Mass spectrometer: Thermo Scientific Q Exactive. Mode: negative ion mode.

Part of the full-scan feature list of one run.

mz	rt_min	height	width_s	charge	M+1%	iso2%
85.004	4.39	5.0e4	23	-	-	-
177.092	4.39	4.9e4	135	-	-	-
345.155	4.39	4.0e4	18	-	-	-
205.004	4.39	3.6e4	6	-	-	-
225.052	4.39	3.4e4	42	-	-	-
359.171	4.39	3.3e4	9	-	-	-
259.155	4.39	3.2e4	7	-	-	-
224.031	4.39	3.2e4	15	-	-	-
438.198	4.39	3.2e4	7	-	-	-
346.260	4.39	3.2e4	5	-	-	-
97.066	4.40	2.2e5	17	-	-	-
165.030	4.40	1.0e5	11	-	-	-
95.025	4.40	9.1e4	125	-	-	-
239.060	4.40	7.1e4	121	-	-	-
83.001	4.40	6.6e4	12	-	-	-
167.071	4.40	5.4e4	138	-	-	-
379.197	4.40	5.4e4	10	-	-	-
119.934	4.40	5.2e4	12	-	-	-
133.992	4.40	5.2e4	12	-	-	-
155.083	4.40	4.9e4	26	-	-	-
153.092	4.40	4.5e4	32	-	-	-
120.987	4.40	4.1e4	99	-	-	-
225.113	4.40	3.7e4	10	-	-	-
283.155	4.40	3.4e4	6	-	-	-
118.005	4.40	3.1e4	140	-	-	-
139.077	4.41	7.0e4	14	-	-	-
95.050	4.41	5.9e4	14	-	-	-
152.919	4.41	4.3e4	8	-	-	-
153.031	4.41	4.2e4	24	-	-	-
161.884	4.41	3.9e4	17	-	-	-
212.031	4.41	3.8e4	12	-	-	-
269.139	4.41	3.6e4	21	-	-	-
198.075	4.42	3.3e5	27	-	-	-
113.061	4.42	2.8e5	12	-	-	-
185.082	4.42	2.1e5	142	-	-	-
161.082	4.42	1.2e5	23	-	-	-
203.093	4.42	1.2e5	17	-	-	-
281.108	4.42	1.2e5	14	-	-	-
184.098	4.42	9.2e4	14	-	-	-
241.108	4.42	8.3e4	11	-	-	-
136.017	4.42	8.3e4	158	-	-	-
137.991	4.42	8.0e4	30	-	-	-
163.024	4.42	7.9e4	8	-	-	-
299.150	4.42	6.5e4	10	-	-	-
146.025	4.42	6.0e4	103	-	-	-
245.139	4.42	4.4e4	13	-	-	-
163.015	4.42	4.3e4	28	-	-	-
111.947	4.42	3.9e4	15	-	-	-
168.030	4.42	3.9e4	21	-	-	-
140.987	4.42	3.8e4	17	-	-	-
120.017	4.42	3.8e4	21	-	-	-
437.239	4.42	3.5e4	14	-	-	-
433.244	4.42	3.4e4	11	-	-	-
178.089	4.42	3.3e4	7	-	-	-
343.176	4.42	3.2e4	6	-	-	-
327.181	4.42	3.2e4	21	-	-	-
252.074	4.42	3.1e4	10	-	-	-
196.054	4.42	3.1e4	40	-	-	-
138.988	4.43	3.0e5	44	-	-	-
259.119	4.43	2.8e5	36	1	12	-
459.327	4.43	1.0e5	12	1	40	-
122.025	4.43	9.2e4	64	-	-	-
301.166	4.43	7.7e4	11	-	-	-
331.176	4.43	7.6e4	9	-	-	-
335.171	4.43	7.4e4	10	-	-	-
421.245	4.43	6.1e4	6	-	-	-
110.025	4.43	6.0e4	101	-	-	-
122.061	4.43	5.8e4	21	-	-	-
357.192	4.43	5.5e4	6	-	-	-
419.229	4.43	4.9e4	10	-	-	-
352.213	4.43	4.8e4	11	-	-	-
236.096	4.43	4.7e4	14	-	-	-
121.072	4.43	4.5e4	55	-	-	-
271.119	4.43	4.4e4	14	-	-	-
230.103	4.43	4.4e4	12	-	-	-
219.124	4.43	4.3e4	10	-	-	-
321.192	4.43	4.2e4	8	-	-	-
307.140	4.43	4.1e4	18	-	-	-
153.982	4.43	4.0e4	15	-	-	-
287.150	4.43	4.0e4	25	-	-	-
199.009	4.43	4.0e4	25	-	-	-
227.129	4.43	3.9e4	20	-	-	-
235.119	4.43	3.9e4	34	-	-	-
329.161	4.43	3.8e4	12	-	-	-
294.179	4.43	3.6e4	17	-	-	-
154.051	4.43	3.6e4	15	-	-	-
301.129	4.43	3.5e4	18	-	-	-
380.156	4.43	3.4e4	21	-	-	-
263.068	4.43	3.4e4	30	-	-	-
155.071	4.44	3.0e5	14	-	-	-
190.036	4.44	2.2e5	10	-	-	-
135.971	4.44	2.2e5	37	-	-	-
177.077	4.44	2.0e5	17	-	-	-
277.129	4.44	1.9e5	24	-	-	-
159.887	4.44	1.8e5	14	-	-	-
124.991	4.44	1.6e5	20	-	-	-
102.020	4.44	1.5e5	11	-	-	-
265.075	4.44	1.4e5	14	-	-	-
215.051	4.44	1.4e5	9	-	-	-
217.108	4.44	1.2e5	17	-	-	-
291.145	4.44	9.4e4	33	-	-	-
289.129	4.44	9.1e4	18	-	-	-
333.156	4.44	9.0e4	12	-	-	-
363.203	4.44	9.0e4	8	-	-	-
82.041	4.44	8.7e4	180	-	-	-
275.150	4.44	8.2e4	11	-	-	-
347.171	4.44	8.1e4	8	-	-	-
198.954	4.44	7.3e4	14	-	-	-
148.041	4.44	7.3e4	42	-	-	-
391.198	4.44	6.7e4	9	-	-	-
375.202	4.44	6.6e4	11	-	-	-
361.187	4.44	6.3e4	9	-	-	-
315.145	4.44	5.6e4	12	-	-	-
100.004	4.44	5.4e4	57	-	-	-
196.011	4.44	5.3e4	11	-	-	-
201.049	4.44	5.1e4	9	-	-	-
257.140	4.44	4.9e4	11	-	-	-
212.060	4.44	4.6e4	12	-	-	-
83.050	4.44	4.6e4	13	-	-	-
319.176	4.44	4.5e4	8	-	-	-
183.037	4.44	4.4e4	9	-	-	-
345.192	4.44	4.2e4	10	-	-	-
405.213	4.44	4.1e4	18	-	-	-
120.976	4.44	4.1e4	15	-	-	-
387.203	4.44	4.0e4	10	-	-	-
139.051	4.44	3.8e4	16	-	-	-
393.213	4.44	3.8e4	17	-	-	-
331.140	4.44	3.8e4	11	-	-	-
431.229	4.44	3.7e4	6	-	-	-
368.156	4.44	3.5e4	16	-	-	-
185.093	4.44	3.5e4	11	-	-	-
80.965	4.44	3.4e4	9	-	-	-
195.103	4.44	3.3e4	13	-	-	-
151.076	4.44	3.1e4	29	-	-	-
442.193	4.44	3.1e4	14	-	-	-
127.040	4.44	1.6e5	92	-	-	-
123.057	4.44	1.4e5	24	-	-	-
129.019	4.44	1.1e5	31	-	-	-
233.103	4.44	1.1e5	46	-	-	-
187.003	4.44	1.1e5	9	-	-	-
305.161	4.44	1.0e5	9	-	-	-
273.134	4.44	9.3e4	33	-	-	-
111.045	4.44	8.9e4	17	-	-	-
219.087	4.44	7.9e4	15	-	-	-
150.921	4.44	7.4e4	9	-	-	-
321.156	4.44	7.4e4	8	-	-	-
137.061	4.44	6.9e4	9	-	-	-
161.885	4.44	6.6e4	14	-	-	-
275.114	4.44	5.8e4	21	-	-	-
180.033	4.44	5.7e4	12	-	-	-
108.046	4.44	5.6e4	127	-	-	-
191.093	4.44	5.5e4	19	-	-	-
87.020	4.44	5.0e4	12	-	-	-
281.099	4.44	4.8e4	12	-	-	-
319.140	4.44	4.3e4	11	-	-	-
373.187	4.44	4.2e4	12	-	-	-
303.181	4.44	3.9e4	9	-	-	-
141.030	4.44	3.9e4	18	-	-	-
254.107	4.44	3.3e4	8	-	-	-
200.023	4.44	3.2e4	14	-	-	-
114.056	4.45	3.4e5	21	-	-	-
261.134	4.45	5.1e4	16	-	-	-
109.030	4.45	4.6e4	18	-	-	-
195.077	4.45	4.1e4	28	-	-	-
403.234	4.45	3.6e4	8	-	-	-
289.166	4.45	3.5e4	9	-	-	-
224.166	4.45	3.2e4	11	-	-	-
116.112	4.46	3.4e5	4	-	-	-
116.032	4.46	3.0e5	4	-	-	-
141.071	4.46	2.4e5	5	-	-	-
140.964	4.46	2.1e5	3	-	-	-
118.076	4.46	1.3e5	12	-	-	-
426.198	4.46	4.7e4	20	-	-	-
196.025	4.46	3.8e4	22	-	-	-
148.906	4.48	2.0e5	6	-	-	-
146.054	4.48	3.4e4	42	-	-	-
191.108	4.48	3.3e4	42	-	-	-
246.003	4.48	3.3e4	46	-	-	-
164.042	4.49	8.6e4	58	-	-	-
140.964	4.53	2.7e5	10	-	-	-
83.001	4.53	4.1e4	24	-	-	-
114.936	4.54	2.0e5	5	-	-	-
124.052	4.55	1.8e5	6	-	-	-
311.975	4.55	4.8e4	34	-	-	-
310.997	4.55	3.2e4	12	-	-	-
123.964	4.56	2.1e5	7	-	-	-
116.032	4.56	1.9e5	7	-	-	-
116.112	4.56	1.7e5	6	-	-	-
204.970	4.56	3.2e4	13	-	-	-
74.024	4.58	5.5e4	19	-	-	-
114.936	4.60	1.9e5	3	-	-	-
83.050	4.60	3.4e4	6	-	-	-
514.673	4.61	4.2e4	13	2	41	-
418.001	4.61	3.4e4	15	-	-	-
353.007	4.64	3.7e4	15	-	-	-
123.989	4.64	3.5e4	18	-	-	-
525.665	4.65	7.0e4	11	-	-	-
140.963	4.68	3.0e5	10	-	-	-
141.071	4.69	3.0e5	6	-	-	-
238.095	4.69	6.7e4	22	-	-	-
